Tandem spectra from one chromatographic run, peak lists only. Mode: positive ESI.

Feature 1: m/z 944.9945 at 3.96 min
above 10% of base peak | 944.9850 726.9274 726.7666 615.2289 478.2234 433.8933 404.9584 353.2072 240.1450 217.0721 200.1223 195.0889 187.1213 183.0909 134.9655 132.9612 120.0495 107.9331

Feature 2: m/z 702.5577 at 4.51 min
above 10% of base peak | 264.2550 185.0506 184.0502
below 10% | 616.3505 586.4382 516.0479 478.1977 468.8409 436.9634 434.1049 419.2526 339.2759 337.0891 323.1274 286.1751 208.9738 200.0212 171.0965

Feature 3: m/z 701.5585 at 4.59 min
above 10% of base peak | 264.2511 184.0503 129.0714
below 10% | 684.5378 640.2100 573.1354 339.2748 337.0917 265.2268 209.0999 185.0528 159.0633 138.9960 136.0510 124.9726 104.0719 87.0142 58.8997

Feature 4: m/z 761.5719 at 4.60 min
above 10% of base peak | 667.8805 575.4853 554.0322 475.0158 389.8517 374.1743 288.7668 273.1035 252.7814 241.0299 216.0878 204.0592 185.0511 184.0491 174.0081 169.0399 153.0354 104.0719

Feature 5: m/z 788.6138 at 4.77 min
above 10% of base peak | 622.9200 605.5432 466.2354 428.2139 338.2630 337.0914 311.0382 268.1618 260.1454 228.1054 197.1073 185.0598 184.0501 150.9958 135.1595 135.0833 124.9714 104.0760

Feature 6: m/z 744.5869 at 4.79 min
above 10% of base peak | 729.0568 538.3759 428.2922 401.9516 331.1744 317.1265 258.1325 249.0968 218.0780 215.1227 185.0522 184.0499 168.0076 162.0235 124.9682 107.9352 84.0076 54.9471

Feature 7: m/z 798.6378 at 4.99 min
above 10% of base peak | 794.5876 738.9343 730.2275 723.5334 643.3631 505.1365 453.7774 412.7042 380.1859 319.1442 313.2618 262.1021 185.0763 185.0562 184.0509 183.8800 110.0715 81.0304

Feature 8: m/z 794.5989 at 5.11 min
above 10% of base peak | 794.6025 606.5396 605.5495 597.4700 537.2879 402.8290 366.1311 354.9130 340.2845 318.7856 260.0590 227.1636 184.0506 169.0090 138.0249 119.0537 101.0632 86.0615

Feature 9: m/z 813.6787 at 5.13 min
above 10% of base peak | 629.5443 185.0575 184.0506
below 10% | 759.5456 757.5447 654.8295 551.5134 523.2028 495.1469 466.8583 368.1348 363.2746 338.2668 258.0623 233.1507 167.0117 141.9679 120.0495

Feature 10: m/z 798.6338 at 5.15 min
above 10% of base peak | 576.9351 520.4916 510.3820 509.9195 503.4980 502.2187 466.2073 386.0655 309.3087 212.0862 193.8135 187.1295 185.0518 184.0506 166.0400 163.9909 136.9734 109.0786

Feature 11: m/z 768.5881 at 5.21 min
above 10% of base peak | 765.5562 757.5743 709.5200 643.2822 600.5155 566.0190 555.8681 522.1391 436.2609 317.1583 308.2851 286.8108 216.0743 185.0574 184.2036 184.0515 145.0165 134.0039

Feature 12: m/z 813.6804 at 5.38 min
above 10% of base peak | 756.5597 185.0505 184.0503
below 10% | 810.5908 757.4977 698.4835 697.4856 630.5356 605.5441 590.1313 554.2340 384.9571 383.1689 186.0607 173.0184 150.0738 146.9549 124.9712

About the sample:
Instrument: maXis
Sample: method: C18 reversed-phase, positive ESI, maXis qTOF; run type: blank
Project: Cross Sectional CF Sputum Samples
Accession: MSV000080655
